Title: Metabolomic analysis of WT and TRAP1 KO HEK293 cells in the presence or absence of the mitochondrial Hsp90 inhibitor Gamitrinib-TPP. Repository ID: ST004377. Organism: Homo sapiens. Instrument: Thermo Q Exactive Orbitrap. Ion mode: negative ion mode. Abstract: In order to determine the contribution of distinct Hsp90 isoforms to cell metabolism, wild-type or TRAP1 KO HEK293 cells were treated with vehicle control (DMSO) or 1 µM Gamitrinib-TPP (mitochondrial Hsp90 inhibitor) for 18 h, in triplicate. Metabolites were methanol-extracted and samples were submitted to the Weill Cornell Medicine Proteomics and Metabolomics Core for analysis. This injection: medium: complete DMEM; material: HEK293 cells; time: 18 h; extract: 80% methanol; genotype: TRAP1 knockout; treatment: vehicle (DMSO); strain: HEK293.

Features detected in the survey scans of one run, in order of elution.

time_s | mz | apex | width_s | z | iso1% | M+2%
407 | 224.023 | 2.8e4 | 95 | - | - | -
407 | 314.928 | 2.6e4 | 143 | - | - | -
407 | 368.920 | 2.5e4 | 103 | - | - | -
407 | 322.114 | 2.4e4 | 17 | - | - | -
408 | 179.035 | 1.3e5 | 21 | 1 | 10 | -
408 | 381.009 | 5.6e4 | 54 | - | - | -
408 | 469.029 | 2.7e4 | 44 | - | - | -
408 | 403.000 | 2.3e4 | 64 | - | - | -
409 | 426.961 | 2.4e4 | 81 | - | - | -
414 | 110.976 | 6.4e4 | 21 | - | - | -
415 | 234.976 | 2.8e4 | 107 | - | - | -
416 | 147.045 | 2.4e5 | 5 | - | - | -
416 | 169.012 | 6.5e4 | 19 | - | - | -
419 | 434.042 | 3.5e4 | 15 | - | - | -
419 | 187.109 | 3.4e4 | 14 | - | - | -
419 | 176.039 | 3.3e4 | 28 | - | - | -
420 | 286.067 | 1.1e5 | 16 | - | - | -
420 | 164.016 | 4.8e4 | 9 | - | - | -
420 | 314.062 | 3.1e4 | 14 | - | - | -
421 | 222.030 | 2.3e5 | 19 | - | - | -
421 | 165.069 | 9.4e4 | 14 | - | - | -
421 | 141.011 | 7.1e4 | 41 | - | - | -
421 | 352.039 | 7.1e4 | 18 | - | - | -
421 | 329.082 | 4.9e4 | 16 | - | - | -
421 | 142.026 | 4.7e4 | 42 | - | - | -
421 | 404.064 | 4.0e4 | 18 | - | - | -
421 | 486.067 | 3.4e4 | 15 | - | - | -
422 | 351.133 | 3.3e5 | 13 | 1 | 21 | -
422 | 260.060 | 1.8e5 | 16 | 1 | 14 | -
422 | 262.049 | 1.2e5 | 15 | - | - | -
422 | 129.019 | 1.2e5 | 286 | - | - | -
422 | 248.054 | 8.1e4 | 18 | - | - | -
422 | 91.030 | 6.3e4 | 26 | - | - | -
422 | 344.052 | 5.6e4 | 14 | - | - | -
422 | 306.083 | 3.6e4 | 15 | - | - | -
422 | 155.010 | 3.2e4 | 67 | - | - | -
422 | 304.033 | 2.7e4 | 16 | - | - | -
422 | 276.932 | 2.4e4 | 170 | - | - | -
424 | 204.064 | 1.8e5 | 18 | - | - | -
424 | 141.030 | 1.5e5 | 86 | - | - | -
424 | 410.081 | 1.1e5 | 16 | - | - | -
424 | 433.136 | 8.6e4 | 10 | - | - | -
424 | 368.070 | 8.4e4 | 16 | - | - | -
424 | 232.059 | 8.1e4 | 15 | - | - | -
424 | 322.061 | 6.2e4 | 14 | - | - | -
424 | 492.084 | 5.1e4 | 16 | - | - | -
424 | 450.073 | 4.9e4 | 15 | - | - | -
424 | 368.013 | 3.6e4 | 14 | - | - | -
424 | 426.055 | 3.1e4 | 14 | - | - | -
424 | 192.067 | 2.6e4 | 14 | - | - | -
424 | 597.144 | 2.5e4 | 9 | - | - | -
424 | 187.061 | 2.4e4 | 29 | - | - | -
425 | 328.078 | 2.8e5 | 18 | - | - | -
425 | 249.049 | 2.7e5 | 18 | 1 | 8 | -
425 | 224.028 | 6.5e4 | 18 | - | - | -
425 | 164.060 | 4.0e4 | 13 | - | - | -
425 | 515.139 | 3.9e4 | 14 | - | - | -
425 | 223.034 | 3.0e4 | 16 | - | - | -
425 | 235.072 | 2.4e4 | 10 | - | - | -
425 | 384.044 | 2.4e4 | 13 | - | - | -
426 | 164.018 | 3.8e4 | 10 | - | - | -
426 | 338.037 | 3.3e4 | 18 | - | - | -
426 | 388.087 | 2.9e4 | 13 | - | - | -
427 | 319.073 | 5.1e4 | 11 | - | - | -
427 | 296.019 | 2.4e4 | 9 | - | - | -
429 | 214.016 | 1.2e5 | 14 | - | - | -
429 | 124.004 | 9.8e4 | 53 | - | - | -
429 | 189.971 | 2.9e4 | 14 | - | - | -
430 | 130.126 | 4.7e4 | 7 | - | - | -
430 | 119.039 | 3.2e4 | 273 | - | - | -
431 | 317.148 | 1.7e5 | 10 | 1 | 17 | -
431 | 216.990 | 3.8e4 | 13 | - | - | -
431 | 215.129 | 2.7e4 | 22 | - | - | -
431 | 169.051 | 2.4e4 | 103 | - | - | -
432 | 285.089 | 5.3e4 | 7 | - | - | -
432 | 295.097 | 3.2e4 | 16 | - | - | -
432 | 399.151 | 3.0e4 | 9 | - | - | -
434 | 130.082 | 2.7e5 | 12 | - | - | -
434 | 198.075 | 9.8e4 | 15 | - | - | -
434 | 130.080 | 7.4e4 | 11 | - | - | -
434 | 130.078 | 6.1e4 | 14 | - | - | -
434 | 231.045 | 4.3e4 | 12 | - | - | -
434 | 155.035 | 2.7e4 | 93 | - | - | -
434 | 185.057 | 2.6e4 | 14 | - | - | -
436 | 228.064 | 9.7e4 | 17 | - | - | -
436 | 252.083 | 7.7e4 | 17 | - | - | -
436 | 272.099 | 5.5e4 | 17 | - | - | -
436 | 142.026 | 4.3e4 | 19 | - | - | -
436 | 310.068 | 3.9e4 | 15 | - | - | -
436 | 400.057 | 3.2e4 | 16 | - | - | -
436 | 219.087 | 2.7e4 | 22 | - | - | -
437 | 283.164 | 2.8e5 | 12 | - | - | -
437 | 131.084 | 1.6e5 | 15 | - | - | -
437 | 158.082 | 7.3e4 | 50 | - | - | -
437 | 365.167 | 5.0e4 | 12 | - | - | -
437 | 91.030 | 3.5e4 | 9 | - | - | -
437 | 115.023 | 3.4e4 | 36 | - | - | -
437 | 436.105 | 2.4e4 | 10 | - | - | -
437 | 103.004 | 2.3e4 | 62 | - | - | -
439 | 226.075 | 2.6e5 | 17 | 1 | 6 | -
439 | 141.011 | 8.5e4 | 27 | - | - | -
439 | 158.119 | 4.0e4 | 14 | - | - | -
439 | 201.053 | 2.7e4 | 9 | - | - | -
440 | 249.055 | 8.9e4 | 14 | - | - | -
440 | 219.101 | 4.6e4 | 14 | - | - | -
440 | 280.078 | 3.1e4 | 14 | - | - | -
440 | 334.029 | 2.3e4 | 12 | - | - | -
441 | 244.100 | 3.6e4 | 9 | - | - | -
441 | 160.007 | 3.0e4 | 10 | - | - | -
441 | 453.183 | 3.0e4 | 9 | - | - | -
441 | 344.070 | 2.8e4 | 10 | - | - | -
441 | 286.091 | 2.6e4 | 14 | - | - | -
441 | 259.119 | 2.4e4 | 41 | - | - | -
442 | 371.180 | 6.7e4 | 11 | - | - | -
442 | 316.080 | 6.6e4 | 12 | - | - | -
442 | 276.062 | 6.5e4 | 14 | - | - | -
442 | 303.081 | 5.7e4 | 10 | - | - | -
442 | 398.084 | 4.0e4 | 15 | - | - | -
442 | 240.085 | 3.4e4 | 12 | - | - | -
442 | 202.109 | 2.8e4 | 14 | - | - | -
442 | 352.105 | 2.6e4 | 53 | - | - | -
444 | 437.214 | 2.2e5 | 10 | 1 | 19 | -
444 | 382.110 | 2.0e5 | 15 | 1 | 14 | -
444 | 267.074 | 1.5e5 | 17 | - | - | -
444 | 322.077 | 1.4e5 | 12 | - | - | -
444 | 130.083 | 1.4e5 | 5 | - | - | -
444 | 146.082 | 9.2e4 | 15 | - | - | -
444 | 464.113 | 7.1e4 | 12 | - | - | -
444 | 91.030 | 4.9e4 | 16 | - | - | -
444 | 459.196 | 4.6e4 | 9 | - | - | -
444 | 404.092 | 3.6e4 | 14 | - | - | -
444 | 321.081 | 3.5e4 | 12 | - | - | -
444 | 392.070 | 3.3e4 | 32 | - | - | -
444 | 140.973 | 2.6e4 | 159 | - | - | -
444 | 229.144 | 2.5e4 | 30 | - | - | -
445 | 218.095 | 8.5e4 | 10 | - | - | -
445 | 184.098 | 5.7e4 | 17 | - | - | -
445 | 322.088 | 4.3e4 | 15 | - | - | -
445 | 215.093 | 2.3e4 | 248 | - | - | -
446 | 176.093 | 2.2e5 | 15 | - | - | -
446 | 128.041 | 2.3e4 | 38 | - | - | -
447 | 207.078 | 2.6e4 | 14 | - | - | -
449 | 141.022 | 6.9e4 | 86 | - | - | -
449 | 187.010 | 3.3e4 | 43 | - | - | -
450 | 336.964 | 4.0e4 | 41 | - | - | -
450 | 141.061 | 2.6e4 | 252 | - | - | -
450 | 156.912 | 2.6e4 | 16 | - | - | -
451 | 196.073 | 9.3e4 | 13 | - | - | -
451 | 147.066 | 6.4e4 | 18 | - | - | -
451 | 148.008 | 6.4e4 | 20 | - | - | -
451 | 212.054 | 5.5e4 | 14 | - | - | -
455 | 133.052 | 2.7e4 | 34 | - | - | -
455 | 436.105 | 2.6e4 | 20 | - | - | -
456 | 130.127 | 8.0e4 | 10 | - | - | -
457 | 130.082 | 2.3e5 | 15 | - | - | -
457 | 170.080 | 1.6e5 | 19 | - | - | -
457 | 376.097 | 9.7e4 | 18 | 1 | 23 | -
457 | 130.095 | 6.4e4 | 15 | - | - | -
457 | 304.053 | 5.4e4 | 19 | - | - | -
457 | 340.924 | 3.0e4 | 67 | - | - | -
459 | 283.164 | 3.3e5 | 15 | 1 | 12 | -
459 | 130.092 | 2.8e5 | 14 | - | - | -
459 | 130.048 | 8.9e4 | 10 | - | - | -
459 | 334.086 | 7.4e4 | 15 | - | - | -
459 | 370.080 | 7.0e4 | 16 | - | - | -
459 | 214.070 | 6.1e4 | 22 | - | - | -
459 | 458.100 | 5.6e4 | 35 | - | - | -
459 | 452.083 | 5.5e4 | 16 | - | - | -
459 | 280.078 | 3.3e4 | 13 | - | - | -
459 | 400.058 | 3.2e4 | 15 | - | - | -
459 | 162.042 | 2.8e4 | 28 | - | - | -
459 | 228.018 | 2.6e4 | 248 | - | - | -
459 | 102.031 | 2.5e4 | 54 | - | - | -
460 | 294.094 | 3.0e5 | 18 | 1 | 10 | -
460 | 130.083 | 2.6e5 | 11 | - | - | -
460 | 181.072 | 2.4e5 | 16 | 1 | 9 | -
460 | 188.046 | 2.3e5 | 19 | - | - | -
460 | 215.065 | 1.8e5 | 20 | 1 | 9 | -
460 | 288.077 | 8.0e4 | 16 | - | - | -
460 | 169.062 | 7.1e4 | 17 | - | - | -
460 | 318.055 | 5.0e4 | 15 | - | - | -
460 | 365.167 | 4.8e4 | 10 | - | - | -
460 | 173.045 | 3.8e4 | 89 | - | - | -
460 | 540.102 | 2.4e4 | 10 | - | - | -
460 | 482.061 | 2.3e4 | 19 | - | - | -
461 | 144.067 | 2.2e5 | 15 | - | - | -
461 | 135.045 | 1.1e5 | 230 | - | - | -
461 | 216.088 | 9.3e4 | 21 | - | - | -
461 | 190.043 | 7.2e4 | 19 | - | - | -
461 | 354.102 | 4.2e4 | 20 | - | - | -
461 | 416.089 | 3.9e4 | 19 | - | - | -
461 | 130.097 | 3.6e4 | 11 | - | - | -
461 | 96.988 | 3.1e4 | 181 | - | - | -
462 | 190.072 | 1.4e5 | 15 | - | - | -
462 | 141.023 | 7.7e4 | 84 | - | - | -
462 | 121.051 | 7.1e4 | 16 | - | - | -
462 | 185.057 | 3.2e4 | 25 | - | - | -
462 | 119.039 | 3.0e4 | 41 | - | - | -
462 | 190.018 | 2.9e4 | 13 | - | - | -
462 | 534.085 | 2.8e4 | 22 | - | - | -
